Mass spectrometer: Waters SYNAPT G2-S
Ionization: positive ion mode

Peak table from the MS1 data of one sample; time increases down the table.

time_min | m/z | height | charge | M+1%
20.64 | 330.256 | 3.4e2 | - | -
20.64 | 950.292 | 4.8e2 | 1 | 52
20.64 | 504.327 | 3.9e2 | 1 | 47
20.64 | 556.447 | 2.6e2 | - | -
20.65 | 325.215 | 4.0e2 | 1 | 32
20.65 | 477.270 | 2.8e2 | - | -
20.65 | 950.302 | 4.5e2 | - | -
20.66 | 570.459 | 3.3e2 | - | -
20.66 | 262.982 | 3.9e2 | - | -
20.66 | 413.269 | 4.2e2 | - | -
20.68 | 361.369 | 2.7e2 | - | -
20.70 | 330.339 | 3.1e2 | - | -
20.71 | 334.341 | 3.2e2 | - | -
20.71 | 262.982 | 3.2e2 | - | -
20.71 | 304.302 | 3.0e2 | - | -
20.72 | 461.279 | 4.4e2 | - | -
20.72 | 526.435 | 3.5e2 | - | -
20.72 | 653.409 | 3.0e2 | - | -
20.72 | 337.361 | 2.6e2 | - | -
20.73 | 330.258 | 3.6e2 | - | -
20.73 | 314.884 | 3.5e2 | - | -
20.73 | 305.038 | 3.2e2 | - | -
20.73 | 504.320 | 2.7e2 | - | -
20.74 | 299.344 | 4.2e2 | - | -
20.74 | 369.246 | 2.7e2 | - | -
20.75 | 198.162 | 3.6e2 | - | -
20.75 | 386.749 | 3.6e2 | - | -
20.75 | 199.182 | 3.3e2 | - | -
20.75 | 558.328 | 2.9e2 | - | -
20.75 | 99.980 | 3.0e2 | - | -
20.75 | 305.897 | 2.5e2 | - | -
20.75 | 449.254 | 2.5e2 | - | -
20.76 | 505.270 | 4.4e2 | - | -
20.76 | 331.219 | 4.7e2 | 2 | 55
20.76 | 182.192 | 2.9e2 | - | -
20.76 | 584.477 | 2.6e2 | - | -
20.77 | 805.544 | 4.2e2 | - | -
20.77 | 325.218 | 4.0e2 | - | -
20.77 | 600.475 | 2.9e2 | - | -
20.77 | 335.345 | 3.1e2 | - | -
20.77 | 347.168 | 2.6e2 | - | -
20.77 | 614.488 | 2.5e2 | - | -
20.80 | 149.025 | 3.7e2 | - | -
20.80 | 761.539 | 3.5e2 | 1 | 41
20.80 | 102.970 | 2.7e2 | - | -
20.81 | 325.215 | 4.4e2 | - | -
20.81 | 559.340 | 3.7e2 | - | -
20.82 | 761.517 | 4.2e2 | - | -
20.82 | 351.907 | 3.0e2 | - | -
20.82 | 560.338 | 2.8e2 | - | -
20.82 | 331.217 | 4.8e2 | - | -
20.82 | 180.981 | 4.0e2 | - | -
20.82 | 505.277 | 3.6e2 | - | -
20.83 | 299.347 | 3.2e2 | - | -
20.83 | 448.262 | 3.3e2 | - | -
20.83 | 182.193 | 3.1e2 | - | -
20.83 | 503.311 | 2.6e2 | - | -
20.85 | 1031.365 | 3.2e2 | - | -
20.86 | 240.238 | 4.4e2 | - | -
20.86 | 644.496 | 3.0e2 | - | -
20.86 | 337.362 | 2.5e2 | - | -
20.87 | 805.548 | 4.3e2 | - | -
20.87 | 240.989 | 2.7e2 | - | -
20.87 | 761.522 | 4.2e2 | - | -
20.87 | 337.289 | 3.5e2 | - | -
20.87 | 560.334 | 2.9e2 | - | -
20.87 | 570.462 | 2.7e2 | - | -
20.88 | 503.429 | 4.7e2 | - | -
20.88 | 157.171 | 2.7e2 | - | -
20.88 | 506.274 | 3.1e2 | - | -
20.88 | 149.026 | 2.7e2 | - | -
20.88 | 330.256 | 4.8e2 | - | -
20.89 | 129.104 | 4.6e2 | - | -
20.89 | 482.406 | 3.4e2 | - | -
20.89 | 386.753 | 2.6e2 | - | -
20.90 | 559.341 | 3.3e2 | - | -
20.90 | 514.299 | 3.0e2 | - | -
20.90 | 305.040 | 2.9e2 | - | -
20.90 | 950.290 | 4.6e2 | - | -
20.90 | 513.314 | 3.0e2 | - | -
20.91 | 292.142 | 4.4e2 | - | -
20.91 | 477.265 | 3.3e2 | - | -
20.91 | 558.320 | 2.7e2 | - | -
20.91 | 644.501 | 2.6e2 | 1 | 43
20.91 | 325.360 | 4.9e2 | - | -
20.91 | 762.528 | 2.8e2 | - | -
20.91 | 558.325 | 3.4e2 | - | -
20.91 | 866.211 | 2.7e2 | - | -
20.92 | 503.425 | 3.3e2 | - | -
20.92 | 617.335 | 2.8e2 | - | -
20.92 | 142.037 | 2.8e2 | - | -
20.92 | 543.318 | 2.5e2 | - | -
20.92 | 488.346 | 2.5e2 | - | -
20.92 | 761.520 | 4.7e2 | - | -
20.92 | 104.994 | 3.9e2 | - | -
20.92 | 309.329 | 2.8e2 | - | -
20.93 | 504.332 | 4.5e2 | - | -
20.93 | 806.549 | 2.7e2 | - | -
20.94 | 331.215 | 5.0e2 | - | -
20.94 | 446.278 | 4.2e2 | - | -
20.94 | 325.218 | 3.9e2 | - | -
20.94 | 351.909 | 2.9e2 | - | -
20.94 | 1031.368 | 4.4e2 | 1 | 54
20.94 | 760.536 | 2.7e2 | - | -
20.94 | 838.170 | 2.7e2 | - | -
20.95 | 330.339 | 2.9e2 | - | -
20.95 | 331.716 | 2.9e2 | - | -
20.95 | 342.724 | 2.6e2 | - | -
20.96 | 614.491 | 3.3e2 | - | -
20.96 | 732.551 | 3.9e2 | - | -
20.96 | 950.310 | 3.4e2 | - | -
20.97 | 761.526 | 3.5e2 | - | -
20.97 | 514.299 | 2.6e2 | - | -
20.97 | 299.348 | 4.5e2 | - | -
20.97 | 325.215 | 4.1e2 | - | -
20.97 | 337.289 | 3.3e2 | - | -
20.98 | 334.341 | 3.4e2 | - | -
20.98 | 420.975 | 3.4e2 | - | -
20.98 | 644.496 | 2.8e2 | - | -
20.99 | 423.247 | 2.9e2 | - | -
20.99 | 314.887 | 3.1e2 | - | -
21.00 | 477.267 | 4.5e2 | - | -
21.00 | 461.279 | 4.5e2 | - | -
21.00 | 308.712 | 2.8e2 | - | -
21.00 | 251.249 | 3.1e2 | - | -
21.00 | 346.334 | 2.8e2 | - | -
21.01 | 262.983 | 4.4e2 | - | -
21.01 | 320.293 | 3.0e2 | - | -
21.01 | 421.241 | 2.8e2 | - | -
21.01 | 342.723 | 2.7e2 | - | -
21.01 | 463.312 | 2.6e2 | - | -
21.04 | 950.305 | 4.1e2 | - | -
21.04 | 513.314 | 3.2e2 | - | -
21.06 | 429.322 | 3.8e2 | - | -
21.06 | 139.125 | 5.1e2 | - | -
21.06 | 330.255 | 3.4e2 | - | -
21.07 | 805.555 | 3.8e2 | - | -
21.07 | 424.329 | 3.2e2 | - | -
21.07 | 866.203 | 2.8e2 | - | -
21.07 | 559.328 | 3.8e2 | - | -
21.07 | 688.527 | 3.3e2 | - | -
21.07 | 330.339 | 2.9e2 | - | -
21.07 | 308.710 | 2.8e2 | - | -
21.08 | 505.276 | 5.1e2 | - | -
21.08 | 363.316 | 5.0e2 | - | -
21.08 | 504.328 | 4.8e2 | 1 | 42
21.08 | 951.296 | 4.8e2 | - | -
21.08 | 385.296 | 4.3e2 | - | -
21.08 | 761.535 | 3.5e2 | - | -
21.09 | 600.478 | 4.7e2 | - | -
21.09 | 319.286 | 4.4e2 | - | -
21.09 | 413.270 | 4.4e2 | - | -
21.09 | 503.303 | 3.2e2 | - | -
21.09 | 653.411 | 3.0e2 | - | -
21.09 | 538.361 | 2.5e2 | - | -
21.09 | 447.273 | 3.3e2 | - | -
21.09 | 477.270 | 2.6e2 | - | -
21.10 | 514.299 | 4.2e2 | - | -
21.10 | 279.097 | 3.7e2 | - | -
21.10 | 343.233 | 3.5e2 | - | -
21.10 | 424.370 | 3.1e2 | - | -
21.11 | 299.346 | 4.5e2 | - | -
21.11 | 463.316 | 2.9e2 | - | -
21.11 | 301.680 | 2.6e2 | - | -
21.11 | 334.342 | 2.7e2 | - | -
21.12 | 290.891 | 3.4e2 | - | -
21.12 | 304.302 | 3.8e2 | - | -
21.12 | 505.277 | 3.5e2 | - | -
21.12 | 556.453 | 2.8e2 | - | -
21.12 | 560.338 | 2.7e2 | - | -
21.12 | 644.496 | 3.9e2 | - | -
21.12 | 468.394 | 3.8e2 | - | -
21.13 | 505.272 | 3.9e2 | - | -
21.13 | 386.749 | 3.9e2 | - | -
21.13 | 543.319 | 3.7e2 | - | -
21.13 | 331.214 | 3.8e2 | - | -
21.13 | 762.527 | 3.8e2 | - | -
21.13 | 503.286 | 3.0e2 | - | -
21.14 | 149.026 | 3.4e2 | - | -
21.14 | 951.309 | 3.0e2 | - | -
21.15 | 262.983 | 5.0e2 | - | -
21.15 | 424.368 | 4.4e2 | - | -
21.15 | 337.289 | 4.0e2 | - | -
21.15 | 319.288 | 4.8e2 | - | -
21.16 | 320.242 | 3.0e2 | - | -
21.16 | 600.472 | 4.4e2 | - | -
21.16 | 894.241 | 3.8e2 | - | -
21.17 | 330.256 | 3.7e2 | - | -
21.17 | 761.511 | 2.6e2 | - | -
21.17 | 447.275 | 2.8e2 | - | -
21.18 | 325.362 | 4.5e2 | - | -
21.18 | 327.376 | 2.6e2 | - | -
21.19 | 644.506 | 3.9e2 | - | -
21.19 | 319.286 | 3.6e2 | - | -
21.19 | 364.318 | 3.4e2 | - | -
21.19 | 557.451 | 3.8e2 | - | -
21.19 | 513.314 | 2.5e2 | - | -
21.19 | 360.367 | 5.0e2 | - | -
21.19 | 1054.366 | 2.5e2 | - | -
21.20 | 341.270 | 4.6e2 | - | -
